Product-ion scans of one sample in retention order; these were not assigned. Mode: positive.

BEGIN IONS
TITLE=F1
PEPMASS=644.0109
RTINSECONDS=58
641.335 999
642.341 315
112.051 276
414.233 235
644.008 235
312.171 229
155.083 222
290.127 187
232.118 154
152.055 146
306.061 136
343.150 132
200.130 126
256.147 126
116.074 124
578.190 124
168.072 119
498.302 119
END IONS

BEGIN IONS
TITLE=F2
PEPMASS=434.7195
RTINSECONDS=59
427.241 999
244.128 789
214.126 709
129.101 583
187.107 576
171.080 538
169.097 530
141.103 507
197.102 446
86.059 389
428.246 374
189.095 370
97.027 339
198.104 339
128.069 336
228.109 336
136.069 328
355.152 324
END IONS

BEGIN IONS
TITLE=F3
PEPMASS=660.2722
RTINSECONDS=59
246.134 999
200.129 219
218.139 217
247.137 199
97.028 179
378.179 165
264.144 141
228.122 118
133.048 114
210.111 95
115.039 90
131.056 77
255.049 72
361.167 72
270.102 68
339.178 59
211.057 58
212.063 58
END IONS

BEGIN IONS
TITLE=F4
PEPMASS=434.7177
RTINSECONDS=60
427.244 999
414.198 938
299.157 766
242.111 760
141.102 745
244.132 654
313.152 538
155.079 527
86.058 472
301.149 446
214.134 416
129.103 401
197.099 390
152.056 385
169.064 380
170.081 370
251.032 365
201.130 350
END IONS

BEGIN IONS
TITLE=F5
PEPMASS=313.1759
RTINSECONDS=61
255.145 999
127.089 941
175.119 912
141.099 889
155.083 774
101.071 768
114.054 612
199.106 606
231.123 537
269.056 537
169.104 519
311.171 519
235.113 473
86.063 450
196.063 445
129.064 410
257.164 387
166.062 375
END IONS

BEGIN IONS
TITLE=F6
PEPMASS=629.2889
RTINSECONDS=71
501.230 999
331.159 481
502.241 286
388.179 220
557.273 205
242.055 202
411.160 197
342.010 170
444.209 160
299.065 145
377.160 133
542.247 133
545.287 133
247.082 131
447.216 128
600.147 128
361.106 126
114.054 123
END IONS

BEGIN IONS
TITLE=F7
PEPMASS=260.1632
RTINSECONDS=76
86.096 999
143.120 225
110.073 142
84.044 133
80.051 105
169.094 105
182.168 91
178.095 88
151.092 82
171.111 82
206.107 82
242.160 82
244.157 78
123.071 77
99.082 75
96.042 72
148.068 72
152.106 72
END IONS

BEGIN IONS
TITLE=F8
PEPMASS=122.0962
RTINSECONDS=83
105.069 999
77.037 486
79.053 486
103.054 457
106.073 136
104.057 99
105.045 66
95.050 60
78.984 49
80.057 49
END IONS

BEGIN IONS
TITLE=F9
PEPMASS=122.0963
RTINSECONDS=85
105.070 999
79.054 412
103.054 402
77.038 309
105.045 135
106.074 113
95.049 52
104.057 49
80.057 41
END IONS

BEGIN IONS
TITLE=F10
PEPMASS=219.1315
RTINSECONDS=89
110.072 999
86.096 625
156.077 570
159.082 116
151.055 100
200.027 96
168.012 92
95.060 90
157.100 88
190.964 88
136.919 77
151.083 74
202.105 72
112.078 70
166.063 70
176.116 68
201.037 68
160.110 66
END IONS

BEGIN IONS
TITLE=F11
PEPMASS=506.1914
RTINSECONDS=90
318.131 999
86.059 563
242.111 302
205.081 239
171.074 223
113.069 199
221.131 172
148.064 166
269.129 154
243.114 150
324.678 132
319.136 128
183.110 126
202.134 126
317.972 122
266.077 107
492.007 107
185.090 105
END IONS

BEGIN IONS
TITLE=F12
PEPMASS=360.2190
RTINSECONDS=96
189.087 999
86.097 811
86.059 672
185.055 312
185.167 155
187.108 139
183.118 128
128.108 120
152.053 112
85.044 98
135.027 88
144.069 88
229.780 88
206.065 85
143.044 82
143.121 82
187.866 82
223.970 80
END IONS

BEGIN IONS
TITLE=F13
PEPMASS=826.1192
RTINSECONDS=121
622.029 999
188.070 389
280.117 107
623.024 79
206.103 55
205.097 52
695.119 52
189.071 50
291.125 48
396.178 47
244.131 45
432.136 44
146.059 42
541.675 42
242.122 41
664.544 40
END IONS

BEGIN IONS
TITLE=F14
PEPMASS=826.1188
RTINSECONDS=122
622.030 999
188.072 400
623.027 158
205.097 141
146.059 68
189.075 60
624.028 52
END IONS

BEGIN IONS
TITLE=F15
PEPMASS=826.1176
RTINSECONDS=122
622.028 999
188.071 317
623.034 146
205.097 134
189.074 47
END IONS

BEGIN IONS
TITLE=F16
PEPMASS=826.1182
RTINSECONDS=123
622.029 999
188.070 358
623.028 139
205.098 100
189.073 42
END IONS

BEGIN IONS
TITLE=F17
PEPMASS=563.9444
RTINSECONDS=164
188.070 999
120.081 424
205.096 388
159.091 372
183.151 310
146.058 309
263.138 249
166.090 237
211.147 210
300.120 208
285.125 183
227.102 181
205.135 164
223.110 164
171.075 162
393.088 147
270.145 143
271.139 139
END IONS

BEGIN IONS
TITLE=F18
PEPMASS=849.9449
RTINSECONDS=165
422.202 999
846.406 987
415.239 701
183.151 437
211.147 413
535.281 363
845.904 333
423.206 323
365.183 320
644.020 269
846.905 255
583.308 241
582.809 195
744.877 194
394.211 192
847.414 188
120.080 181
184.156 170
END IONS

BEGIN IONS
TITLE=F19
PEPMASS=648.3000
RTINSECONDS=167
615.968 999
615.641 647
219.150 386
286.177 369
86.094 354
601.299 350
572.275 310
572.616 285
579.760 268
600.982 258
247.144 226
237.849 224
600.632 224
573.606 221
616.638 221
273.164 219
589.769 217
126.092 192
END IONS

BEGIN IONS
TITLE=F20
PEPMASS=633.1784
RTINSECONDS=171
633.179 999
331.099 144
303.086 118
483.110 55
341.030 31
325.065 30
476.112 28
377.058 28
487.117 26
337.057 24
332.103 23
395.070 22
153.019 22
85.028 22
360.045 19
359.041 19
86.097 18
615.173 18
END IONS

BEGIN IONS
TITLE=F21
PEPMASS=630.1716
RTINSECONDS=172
303.088 999
331.098 410
325.073 401
476.119 265
304.090 226
503.085 148
332.100 146
326.076 135
401.085 128
147.062 122
477.127 120
85.027 110
224.138 97
129.051 94
487.121 90
334.081 87
256.127 83
153.018 81
END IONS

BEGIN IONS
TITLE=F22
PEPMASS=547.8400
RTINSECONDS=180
376.215 999
376.719 674
86.095 556
432.757 461
362.219 293
183.148 230
327.692 214
313.690 193
377.216 145
205.101 134
314.189 129
362.722 106
302.691 103
136.078 101
197.125 95
211.147 95
231.169 93
147.081 92
END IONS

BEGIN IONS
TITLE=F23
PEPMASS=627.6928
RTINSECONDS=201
624.035 999
625.036 411
623.029 164
197.130 159
181.097 140
421.166 123
542.015 123
520.638 122
292.128 111
127.084 107
251.146 107
331.957 103
165.101 96
236.112 94
451.920 94
182.097 90
194.064 90
368.981 90
END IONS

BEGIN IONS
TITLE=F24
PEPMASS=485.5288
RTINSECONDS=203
311.081 999
385.048 971
367.038 449
156.077 332
386.051 252
349.035 194
270.109 179
173.080 145
330.056 134
403.061 134
370.029 127
477.990 112
84.047 110
395.956 108
357.181 101
182.991 99
244.914 99
279.129 99
END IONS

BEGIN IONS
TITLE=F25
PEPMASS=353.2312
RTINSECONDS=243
353.228 999
107.086 212
119.075 154
304.085 154
291.105 139
241.234 136
327.081 136
260.268 133
119.032 131
220.023 131
206.118 125
235.136 125
284.969 125
121.102 123
163.001 123
170.011 123
86.096 118
90.015 112
END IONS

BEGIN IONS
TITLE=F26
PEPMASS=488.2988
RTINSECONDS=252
488.294 999
84.079 143
347.761 139
220.911 133
470.288 126
289.028 124
471.291 116
239.083 113
309.993 105
393.947 105
427.066 101
354.785 94
272.020 90
317.105 90
329.926 90
197.090 88
364.907 88
130.049 86
END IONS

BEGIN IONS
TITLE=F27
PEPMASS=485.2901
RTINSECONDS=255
313.278 999
412.295 902
413.272 653
470.281 637
471.289 556
354.853 540
337.251 516
86.057 467
245.930 435
295.237 427
137.054 411
410.464 395
210.131 387
409.801 387
464.793 387
467.088 387
186.917 379
287.359 379
END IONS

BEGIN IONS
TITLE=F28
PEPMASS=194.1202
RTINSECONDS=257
135.043 999
107.049 432
194.118 119
105.948 71
152.981 71
192.071 66
97.992 64
136.048 63
148.079 60
162.899 57
108.053 56
179.056 56
111.946 54
107.932 49
115.999 49
118.917 49
170.916 46
188.923 45
END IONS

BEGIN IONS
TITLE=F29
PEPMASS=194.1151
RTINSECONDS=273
135.044 999
107.048 420
108.053 115
154.945 70
136.047 68
137.124 68
134.943 63
135.007 63
174.847 57
124.118 55
168.923 50
91.965 48
150.050 46
160.957 46
188.924 44
END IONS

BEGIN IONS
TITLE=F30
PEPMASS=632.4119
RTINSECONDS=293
355.264 999
356.267 279
465.253 251
373.274 208
447.242 159
357.273 54
374.280 54
466.258 52
448.245 48
431.277 43
337.254 40
END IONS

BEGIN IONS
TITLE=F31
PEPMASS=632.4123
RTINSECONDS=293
355.264 999
465.253 291
356.267 290
373.275 183
447.242 127
431.279 118
466.259 88
374.278 69
483.265 64
337.254 45
319.241 41
428.267 41
END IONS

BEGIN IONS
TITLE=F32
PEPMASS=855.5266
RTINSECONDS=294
855.528 999
465.253 440
447.243 403
466.257 207
448.252 190
651.401 105
450.256 100
431.280 96
483.262 96
837.534 79
432.280 64
610.732 63
688.861 63
828.033 63
467.254 62
229.124 59
597.424 54
502.241 52
END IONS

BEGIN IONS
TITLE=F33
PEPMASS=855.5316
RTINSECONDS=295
855.525 999
465.253 861
447.244 352
466.253 260
431.275 136
483.263 135
453.255 111
449.253 57
448.252 55
349.066 51
356.287 47
622.028 41
445.213 38
608.360 37
438.964 37
712.868 36
747.791 36
636.263 35
END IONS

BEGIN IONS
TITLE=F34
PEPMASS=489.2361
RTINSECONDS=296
447.240 999
465.249 898
431.279 577
466.256 351
80.949 347
429.232 341
433.237 329
453.260 250
356.270 240
82.944 227
456.745 195
483.263 183
447.743 175
411.217 160
199.145 158
323.136 158
222.112 128
295.244 118
END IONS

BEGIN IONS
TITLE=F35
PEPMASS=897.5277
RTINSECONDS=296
489.234 999
491.234 402
490.242 385
431.278 267
355.264 128
465.265 123
373.279 95
454.254 77
402.211 70
453.265 62
303.209 59
310.129 59
447.242 58
406.107 57
392.292 56
197.094 54
626.644 54
641.365 54
END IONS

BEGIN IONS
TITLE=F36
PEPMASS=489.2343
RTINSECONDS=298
465.257 999
447.241 692
80.947 344
453.262 329
431.287 244
466.255 161
133.106 158
411.220 156
455.277 156
465.214 144
308.898 141
452.142 141
280.150 129
264.153 122
315.132 122
483.255 117
314.114 115
470.270 112
END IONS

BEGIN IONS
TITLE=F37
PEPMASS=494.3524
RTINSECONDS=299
447.241 999
465.254 758
448.250 274
429.226 259
120.068 245
466.270 185
484.261 174
339.271 164
455.262 164
438.247 160
355.274 147
394.217 145
204.917 143
211.147 143
411.228 139
483.261 122
147.119 116
408.711 116
END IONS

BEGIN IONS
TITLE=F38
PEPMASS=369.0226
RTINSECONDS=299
355.264 999
227.181 234
245.154 162
199.144 148
247.170 136
171.115 130
254.199 116
183.112 104
301.221 101
227.143 99
211.149 92
159.117 90
213.163 80
254.027 80
298.024 73
167.074 70
261.866 67
284.070 67
END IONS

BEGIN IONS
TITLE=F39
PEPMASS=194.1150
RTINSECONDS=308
135.043 999
107.049 642
109.088 105
164.061 93
95.016 85
142.962 82
98.063 77
98.972 72
89.055 67
136.047 62
105.950 60
134.021 60
112.992 53
134.011 53
84.958 52
194.117 52
111.079 48
END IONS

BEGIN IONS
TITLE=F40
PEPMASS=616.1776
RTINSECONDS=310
540.003 999
557.166 553
413.978 480
616.177 469
475.985 354
289.941 336
455.990 296
556.174 296
331.955 241
393.965 241
558.012 199
477.837 184
96.090 163
389.320 157
447.223 157
292.909 155
373.964 152
349.953 150
END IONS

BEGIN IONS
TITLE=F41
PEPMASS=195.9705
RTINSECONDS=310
135.044 999
107.049 352
136.048 183
194.115 176
98.059 135
118.919 126
174.979 121
169.132 110
162.899 107
151.978 105
84.960 103
91.052 103
185.922 103
177.912 101
136.931 98
85.944 96
160.031 89
137.050 87
END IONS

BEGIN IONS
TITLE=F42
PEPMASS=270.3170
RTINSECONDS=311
186.222 999
270.318 716
102.128 113
184.209 87
187.225 85
85.100 61
112.901 49
155.066 49
118.945 45
144.005 45
211.035 45
212.068 45
81.071 44
100.111 43
124.991 42
126.972 41
END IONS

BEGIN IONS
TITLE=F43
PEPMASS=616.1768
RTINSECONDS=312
558.011 999
540.013 893
557.167 698
616.175 597
415.972 380
413.983 375
158.907 354
168.004 354
274.935 338
336.938 322
441.030 296
406.868 285
300.932 275
191.030 270
475.998 264
449.718 259
241.857 254
270.883 254
END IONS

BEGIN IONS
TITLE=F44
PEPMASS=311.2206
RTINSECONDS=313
311.220 999
275.883 103
133.084 78
263.020 76
243.146 75
189.049 71
273.987 70
278.981 70
256.996 62
110.974 59
182.940 58
196.975 56
233.998 56
175.014 55
187.008 55
133.099 54
192.912 54
268.905 52
END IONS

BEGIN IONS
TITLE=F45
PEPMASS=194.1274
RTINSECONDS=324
135.045 999
107.047 303
133.062 107
136.049 78
85.946 63
136.928 63
186.935 60
79.055 56
108.037 51
154.939 51
92.899 50
172.948 50
108.960 47
189.914 47
91.057 46
104.982 46
100.936 41
END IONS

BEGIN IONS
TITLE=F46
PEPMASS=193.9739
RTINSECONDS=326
135.044 999
107.049 480
113.941 114
152.933 109
89.039 107
136.046 82
154.939 74
133.063 71
150.051 69
131.975 64
139.019 63
142.966 63
143.035 63
188.930 63
84.084 59
139.931 59
168.932 59
137.078 58
END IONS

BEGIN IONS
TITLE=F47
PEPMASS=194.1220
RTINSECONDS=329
135.044 999
107.048 333
95.051 152
119.045 103
136.043 90
136.933 88
108.057 85
118.037 73
179.971 72
123.947 70
120.079 69
102.951 65
116.002 64
170.911 62
131.915 60
117.000 59
141.030 59
175.087 55
END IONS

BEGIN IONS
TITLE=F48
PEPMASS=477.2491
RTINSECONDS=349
449.260 999
431.245 420
177.045 140
180.976 140
273.009 130
413.245 130
358.998 122
435.769 120
147.117 117
149.135 112
343.337 112
259.137 107
193.121 105
240.960 102
278.021 102
432.245 102
82.945 97
95.009 95
END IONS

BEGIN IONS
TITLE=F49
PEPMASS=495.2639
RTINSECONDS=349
184.074 999
104.108 328
125.001 178
105.108 176
86.094 169
221.920 169
158.962 124
423.003 114
335.048 111
228.855 109
240.106 109
467.270 109
244.221 107
405.033 105
441.178 105
313.265 103
222.975 96
247.982 94
END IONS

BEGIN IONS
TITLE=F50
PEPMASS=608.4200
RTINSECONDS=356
357.279 999
358.282 233
449.258 223
431.246 137
467.265 108
432.253 52
394.264 50
450.262 49
339.272 44
END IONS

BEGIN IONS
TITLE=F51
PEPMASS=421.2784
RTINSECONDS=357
357.280 999
411.199 518
358.277 196
189.165 184
409.204 175
227.041 135
412.206 135
247.180 114
113.059 104
181.121 98
235.163 98
244.138 98
276.203 98
195.139 96
325.205 96
179.114 94
203.145 94
371.239 94
END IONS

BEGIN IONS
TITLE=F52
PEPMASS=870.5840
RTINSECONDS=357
337.274 999
478.294 604
479.292 296
338.277 282
475.237 237
460.286 232
474.245 157
461.285 141
357.281 137
476.240 97
473.240 91
480.297 64
306.273 55
471.729 55
216.070 54
263.237 54
437.259 53
438.271 51
END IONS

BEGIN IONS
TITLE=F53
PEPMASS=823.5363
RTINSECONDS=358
823.538 999
627.900 310
449.256 224
627.396 214
431.251 211
467.267 162
415.286 145
628.389 137
437.196 126
618.393 104
821.524 95
429.206 83
432.296 74
631.972 73
608.463 72
437.267 67
433.252 65
363.123 61
END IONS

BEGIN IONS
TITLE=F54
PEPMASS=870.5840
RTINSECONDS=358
478.292 999
337.278 845
338.277 387
475.238 360
479.296 297
460.279 276
473.243 153
306.279 139
839.484 125
474.252 124
462.288 122
475.789 98
432.733 88
307.283 84
635.907 83
477.807 81
438.266 79
481.252 78
END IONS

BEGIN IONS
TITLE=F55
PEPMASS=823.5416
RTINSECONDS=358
823.543 999
449.251 371
431.248 364
467.272 360
432.247 148
437.196 142
415.279 111
447.234 99
627.892 93
437.261 89
485.278 72
591.372 69
468.267 66
739.342 65
358.291 64
647.880 63
450.259 60
627.420 60
END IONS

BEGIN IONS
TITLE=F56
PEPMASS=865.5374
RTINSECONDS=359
473.241 999
476.298 259
475.237 246
474.246 221
475.790 212
437.266 201
80.947 186
357.281 166
289.158 155
337.282 114
476.800 105
476.243 104
824.536 97
82.944 79
314.896 74
823.566 73
805.082 72
450.264 68
END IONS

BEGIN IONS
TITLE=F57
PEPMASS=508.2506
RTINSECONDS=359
449.256 999
413.234 437
431.251 426
432.251 258
450.260 179
414.250 146
467.259 135
321.099 107
352.153 98
415.279 96
218.872 93
395.223 92
379.058 89
355.342 87
422.287 87
98.982 79
358.284 79
408.181 79
END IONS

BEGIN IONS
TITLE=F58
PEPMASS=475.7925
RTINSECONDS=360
431.247 999
280.151 911
449.257 804
415.275 514
467.267 502
184.075 487
80.947 424
450.261 341
289.157 317
432.253 285
473.234 280
437.266 273
474.202 239
337.206 236
240.098 200
438.270 185
271.140 178
473.201 173
END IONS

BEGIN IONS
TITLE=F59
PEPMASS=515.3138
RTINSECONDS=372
459.248 999
104.107 421
460.249 265
313.275 175
146.982 156
86.096 109
478.331 48
END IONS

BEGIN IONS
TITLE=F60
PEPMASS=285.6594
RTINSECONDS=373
112.993 999
184.074 921
244.137 856
93.073 830
227.096 674
148.036 661
255.997 610
113.092 558
245.894 532
252.953 532
244.947 467
226.016 428
243.131 428
125.001 389
240.109 389
258.039 376
191.001 337
281.795 324
END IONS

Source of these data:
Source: Enterococcus faecium
Mass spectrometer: maXis
Sample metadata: strain: Enterococcus faecium 513; method: polar C18 reverse phase, positive ESI, maXis Q-ToF; material: bacterial culture; time: 72 h anaerobic incubation; extract: methanol; medium: fecal culture medium with bile salts
Dataset: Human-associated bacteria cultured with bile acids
